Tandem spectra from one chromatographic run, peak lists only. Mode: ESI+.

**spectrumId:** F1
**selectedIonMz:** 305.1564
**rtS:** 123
|m/e|relative abundance|
|---|---|
|305.1564|100|
|137.0595|21|
|138.0648|12|
|241.0874|6|
|94.0402|5|
|153.0668|5|
|139.0907|5|
|215.0399|5|
|141.0729|4|
|191.0793|4|
|78.9661|4|
|122.0365|4|
|209.0572|4|
|125.0591|4|
|188.0675|3|

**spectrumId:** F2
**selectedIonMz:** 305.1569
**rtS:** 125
|m/e|relative abundance|
|---|---|
|305.1570|100|
|137.0603|22|
|122.0371|9|
|181.0664|5|
|138.0628|5|
|213.0989|4|
|154.0779|4|
|110.0690|4|
|198.9942|4|
|80.0511|4|
|87.0893|4|
|213.0660|4|
|203.0345|3|
|231.1014|3|
|94.0588|3|
|123.0632|3|
|181.0498|3|
|94.0433|3|

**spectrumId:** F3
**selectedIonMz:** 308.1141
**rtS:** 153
|m/e|relative abundance|
|---|---|
|220.0676|100|
|169.0467|69|
|238.0792|53|
|151.0350|37|
|141.0513|35|
|127.0350|32|
|139.0359|28|
|121.0454|27|
|200.0614|22|
|166.0457|13|
|193.0560|12|
|239.0832|12|
|140.0401|9|
|152.0396|9|
|141.0151|8|
|187.0600|7|
|115.0569|7|
|170.0460|7|

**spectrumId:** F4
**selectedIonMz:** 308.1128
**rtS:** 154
|m/e|relative abundance|
|---|---|
|220.0680|100|
|238.0772|69|
|169.0460|68|
|127.0352|45|
|139.0345|37|
|121.0450|31|
|151.0348|30|
|200.0594|22|
|221.0704|21|
|141.0509|16|
|170.0480|14|
|173.0533|11|
|141.0153|10|
|239.0823|7|
|193.0598|7|
|187.0575|7|
|140.0325|6|
|200.0939|6|

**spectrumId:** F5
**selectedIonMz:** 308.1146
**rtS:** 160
|m/e|relative abundance|
|---|---|
|220.0671|100|
|169.0459|61|
|139.0360|52|
|238.0779|44|
|127.0357|39|
|151.0339|34|
|141.0506|27|
|121.0452|25|
|200.0615|12|
|239.0826|11|
|221.0702|9|
|166.0437|9|
|187.0573|8|
|107.0520|7|
|122.0502|7|
|202.1103|7|
|193.0591|7|
|173.0486|7|

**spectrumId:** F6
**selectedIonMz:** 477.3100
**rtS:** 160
|m/e|relative abundance|
|---|---|
|133.0858|100|
|89.0600|94|
|177.1126|27|
|459.2792|15|
|87.0455|14|
|90.0638|12|
|239.1511|11|
|178.1172|10|
|134.0901|10|
|221.1373|10|
|415.2530|7|
|460.2838|7|
|371.2260|6|
|265.1710|5|
|283.1691|5|
|475.3203|5|

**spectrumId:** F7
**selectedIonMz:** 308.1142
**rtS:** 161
|m/e|relative abundance|
|---|---|
|220.0679|100|
|169.0459|67|
|238.0790|49|
|151.0356|34|
|139.0361|30|
|121.0461|24|
|127.0355|20|
|141.0499|14|
|221.0701|14|
|200.0615|11|
|170.0476|11|
|152.0387|8|
|187.0538|7|
|239.0859|6|
|234.0899|6|
|166.0467|6|
|140.0376|5|
|95.0502|5|

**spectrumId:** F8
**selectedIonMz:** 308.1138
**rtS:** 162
|m/e|relative abundance|
|---|---|
|169.0457|100|
|220.0675|100|
|238.0781|79|
|139.0350|43|
|141.0517|38|
|127.0355|33|
|151.0355|27|
|221.0735|18|
|239.0807|17|
|121.0449|16|
|200.0604|15|
|170.0504|12|
|173.0521|12|
|141.0155|9|
|152.0394|6|
|140.0383|5|
|170.0704|5|
|193.0583|5|

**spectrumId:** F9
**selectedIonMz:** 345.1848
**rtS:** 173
|m/e|relative abundance|
|---|---|
|181.0493|100|
|137.0589|34|
|345.1877|27|
|140.0486|18|
|177.0909|17|
|182.0518|16|
|142.0281|12|
|153.0684|10|
|297.1143|10|
|161.0592|10|
|123.0454|9|
|122.0347|9|
|107.0504|8|
|151.0777|8|
|237.0931|8|
|97.0256|7|
|142.0063|7|
|211.0023|7|

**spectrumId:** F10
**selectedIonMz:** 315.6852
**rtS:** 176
|m/e|relative abundance|
|---|---|
|233.0687|100|
|277.0956|70|
|207.0527|63|
|251.0791|42|
|227.1067|40|
|293.1457|37|
|196.0868|36|
|133.0849|32|
|189.0434|32|
|119.0008|31|
|208.0536|30|
|167.0723|29|
|89.0600|27|
|181.0399|26|
|225.0648|24|
|209.0538|23|
|237.0927|23|
|251.0437|22|

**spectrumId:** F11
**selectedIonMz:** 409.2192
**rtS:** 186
|m/e|relative abundance|
|---|---|
|409.2188|100|
|407.2027|34|
|223.0961|14|
|393.2192|13|
|225.1100|12|
|171.1186|11|
|349.1533|11|
|90.0617|10|
|129.0730|9|
|103.0577|9|
|131.0876|9|
|182.0707|9|
|251.0859|9|
|137.0641|9|
|245.0724|9|
|297.1371|9|
|333.1394|9|
|120.0529|8|

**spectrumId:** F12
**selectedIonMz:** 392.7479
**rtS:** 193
|m/e|relative abundance|
|---|---|
|391.2280|100|
|262.1549|25|
|333.1683|12|
|159.1140|12|
|164.0693|10|
|270.9482|9|
|91.0547|9|
|99.0402|9|
|259.1668|9|
|93.0724|8|
|171.1264|8|
|105.0668|8|
|120.9558|8|
|137.1014|8|
|162.0640|8|
|229.1557|8|
|261.0843|8|
|95.0482|7|

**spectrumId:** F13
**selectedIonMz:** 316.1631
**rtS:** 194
|m/e|relative abundance|
|---|---|
|107.0493|100|
|133.0648|34|
|211.0719|24|
|223.0717|20|
|108.0536|18|
|105.0727|14|
|147.1187|13|
|205.1243|11|
|167.0377|11|
|181.0966|10|
|121.0698|10|
|106.0665|10|
|288.1235|10|
|77.0323|10|
|219.0796|9|
|187.1467|9|
|209.0946|9|
|103.0555|9|

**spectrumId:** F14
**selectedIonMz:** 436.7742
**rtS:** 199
|m/e|relative abundance|
|---|---|
|435.2549|100|
|133.0860|12|
|323.1400|8|
|89.0586|7|
|391.1950|7|
|237.1095|6|
|145.0625|5|
|119.0840|5|
|146.0909|5|
|167.0660|5|
|156.0837|5|
|238.1198|5|
|181.0538|5|
|329.6556|5|
|213.0967|5|
|417.2268|5|
|206.0807|4|
|223.1007|4|

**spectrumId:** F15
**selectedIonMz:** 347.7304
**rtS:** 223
|m/e|relative abundance|
|---|---|
|123.0807|100|
|151.1110|99|
|189.1263|97|
|251.0830|68|
|211.1633|58|
|257.1925|56|
|86.0498|54|
|196.0831|54|
|97.1055|51|
|152.0574|51|
|113.1001|49|
|157.1082|49|
|161.0960|49|
|229.0713|49|
|119.0854|46|
|247.0648|46|
|290.1212|46|
|93.0698|45|

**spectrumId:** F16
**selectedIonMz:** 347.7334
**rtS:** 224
|m/e|relative abundance|
|---|---|
|333.2060|100|
|163.1141|99|
|240.1115|96|
|233.0676|81|
|149.0951|77|
|189.1233|74|
|185.0955|68|
|125.0963|65|
|275.1991|65|
|189.0454|64|
|218.1073|61|
|150.1286|59|
|188.0741|59|
|207.0533|59|
|100.0356|58|
|196.0860|58|
|132.9318|55|
|181.1235|54|

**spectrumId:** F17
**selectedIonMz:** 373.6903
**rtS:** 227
|m/e|relative abundance|
|---|---|
|133.0857|100|
|251.0795|90|
|89.0614|84|
|196.0879|79|
|233.0694|73|
|161.0642|65|
|207.0525|63|
|119.0528|62|
|163.0266|59|
|189.0418|57|
|218.1011|55|
|131.0695|50|
|287.1447|48|
|174.0715|47|
|181.0389|47|
|137.0106|44|
|115.0583|43|
|305.1086|42|

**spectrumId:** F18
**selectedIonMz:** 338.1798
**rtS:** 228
|m/e|relative abundance|
|---|---|
|127.0381|100|
|169.0643|86|
|287.1438|79|
|109.0434|73|
|211.0429|63|
|336.1866|60|
|125.0372|59|
|134.0108|56|
|183.0583|56|
|89.0580|53|
|121.0303|51|
|163.0278|51|
|154.0704|50|
|156.0766|50|
|159.1216|50|
|197.0865|49|
|293.1379|49|
|159.0839|47|

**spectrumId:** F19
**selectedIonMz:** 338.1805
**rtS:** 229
|m/e|relative abundance|
|---|---|
|89.0593|100|
|257.1357|100|
|293.1378|81|
|251.0827|73|
|315.1780|73|
|185.0784|72|
|243.1197|72|
|163.0280|71|
|183.1005|67|
|215.0970|67|
|258.1580|65|
|335.6692|63|
|287.1458|58|
|207.0514|53|
|154.0580|49|
|181.1074|48|
|186.0884|48|
|193.0277|47|

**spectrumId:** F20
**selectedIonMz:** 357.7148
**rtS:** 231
|m/e|relative abundance|
|---|---|
|233.0695|100|
|251.0776|91|
|277.0942|87|
|207.0531|75|
|89.0602|73|
|133.0852|64|
|174.0710|64|
|177.1124|62|
|166.0740|59|
|249.1132|55|
|196.0878|54|
|287.1494|52|
|127.0348|51|
|199.0896|48|
|137.0609|45|
|181.0368|41|
|243.1215|41|
|170.0678|38|

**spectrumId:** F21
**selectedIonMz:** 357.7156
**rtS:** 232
|m/e|relative abundance|
|---|---|
|233.0693|100|
|251.0796|83|
|89.0611|74|
|133.0860|70|
|145.0184|49|
|331.1716|48|
|218.0962|45|
|207.0533|44|
|240.1066|42|
|271.1462|39|
|243.1201|38|
|171.0620|37|
|196.0860|36|
|183.0757|36|
|131.0526|34|
|161.0629|32|
|117.0350|31|
|225.0658|31|

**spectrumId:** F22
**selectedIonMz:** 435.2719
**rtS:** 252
|m/e|relative abundance|
|---|---|
|435.2722|100|
|433.2483|24|
|293.1398|18|
|417.2579|17|
|123.0433|16|
|175.0968|14|
|378.2383|13|
|166.1484|10|
|219.0738|10|
|263.1609|10|
|291.1887|10|
|377.2273|9|
|139.0578|9|
|349.1557|9|
|235.1301|9|
|127.0673|8|
|151.0793|8|
|175.1491|8|

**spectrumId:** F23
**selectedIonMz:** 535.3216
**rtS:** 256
|m/e|relative abundance|
|---|---|
|535.3246|100|
|533.3082|37|
|419.2422|25|
|321.1639|23|
|309.1607|19|
|189.1079|18|
|193.1255|17|
|477.2860|17|
|137.0585|16|
|245.1405|16|
|163.0697|16|
|125.0959|15|
|267.1593|15|
|419.1995|15|
|490.2727|15|
|165.1291|14|
|249.1447|14|
|521.2928|14|

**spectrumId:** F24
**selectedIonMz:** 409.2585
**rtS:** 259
|m/e|relative abundance|
|---|---|
|407.1866|100|
|409.2557|12|
|109.1025|10|
|147.1190|9|
|175.1119|9|
|335.2266|8|
|197.0773|7|
|138.0827|7|
|209.1159|7|
|163.1079|6|
|277.2159|6|
|85.0773|6|
|215.0398|6|
|293.1733|6|
|125.0935|6|
|185.1011|6|
|235.1333|6|
|321.1637|6|

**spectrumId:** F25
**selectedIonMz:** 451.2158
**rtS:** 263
|m/e|relative abundance|
|---|---|
|451.2146|100|
|227.1292|28|
|449.2467|25|
|126.1000|20|
|153.0912|17|
|351.2118|17|
|193.1197|16|
|189.1101|15|
|135.0791|14|
|307.1499|14|
|107.0860|14|
|191.1003|14|
|193.0924|14|
|245.1388|12|
|46.9263|11|
|125.0963|11|
|99.0501|11|
|229.1438|11|

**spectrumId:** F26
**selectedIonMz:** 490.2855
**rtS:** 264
|m/e|relative abundance|
|---|---|
|167.0547|100|
|149.0462|33|
|119.0533|24|
|169.0354|24|
|89.0604|17|
|195.0496|17|
|147.0468|16|
|133.0858|16|
|168.0567|14|
|207.1059|14|
|151.0248|12|
|163.0785|10|
|335.1854|9|
|177.0403|7|
|121.0305|7|
|251.1296|6|
|133.0137|6|
|77.0053|6|

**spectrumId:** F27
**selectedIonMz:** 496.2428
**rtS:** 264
|m/e|relative abundance|
|---|---|
|496.2433|100|
|494.2384|5|
|131.0859|4|
|493.2775|4|
|149.0982|4|
|419.2825|4|
|99.0799|4|
|481.2529|3|
|142.1321|3|
|421.2160|3|
|139.0719|3|
|236.0531|3|
|217.1343|3|
|453.1394|3|
|183.0610|3|
|77.0402|3|
|257.1862|3|
|133.0737|3|

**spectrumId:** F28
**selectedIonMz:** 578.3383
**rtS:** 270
|m/e|relative abundance|
|---|---|
|167.0549|100|
|149.0445|38|
|195.0506|22|
|119.0516|22|
|169.0351|18|
|133.0874|17|
|168.0568|16|
|147.0473|16|
|207.1053|16|
|89.0603|16|
|251.1304|15|
|163.0780|15|
|193.0685|11|
|177.0401|11|
|150.0443|8|
|575.3065|8|
|463.2682|8|
|170.0374|8|

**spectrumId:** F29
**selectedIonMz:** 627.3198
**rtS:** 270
|m/e|relative abundance|
|---|---|
|627.3196|100|
|169.0531|1|
|167.0517|1|
|170.0353|1|
|215.1279|1|
|209.0768|1|
|119.0504|1|
|133.0884|1|
|168.0542|1|
|149.0497|1|
|121.0473|1|

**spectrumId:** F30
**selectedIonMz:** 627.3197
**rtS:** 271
|m/e|relative abundance|
|---|---|
|627.3193|100|
|167.0555|3|
|169.0525|1|
|149.0445|1|
|191.0713|1|
|169.0339|1|
|89.0579|1|
|133.0884|1|
|151.0381|1|
|625.3181|1|
|119.0532|1|
|163.0800|1|
|168.0544|1|
|171.0323|1|
|196.0469|1|
|209.0824|1|
|297.1290|1|
|193.0755|1|

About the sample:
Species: Homo sapiens
MS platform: maXis
Treatment: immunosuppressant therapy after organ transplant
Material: hand skin swab
Method: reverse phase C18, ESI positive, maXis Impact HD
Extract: methanol 100%
Side: Left
Clinical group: transplant recipients, chronic illness
Time: clinic visit
Study: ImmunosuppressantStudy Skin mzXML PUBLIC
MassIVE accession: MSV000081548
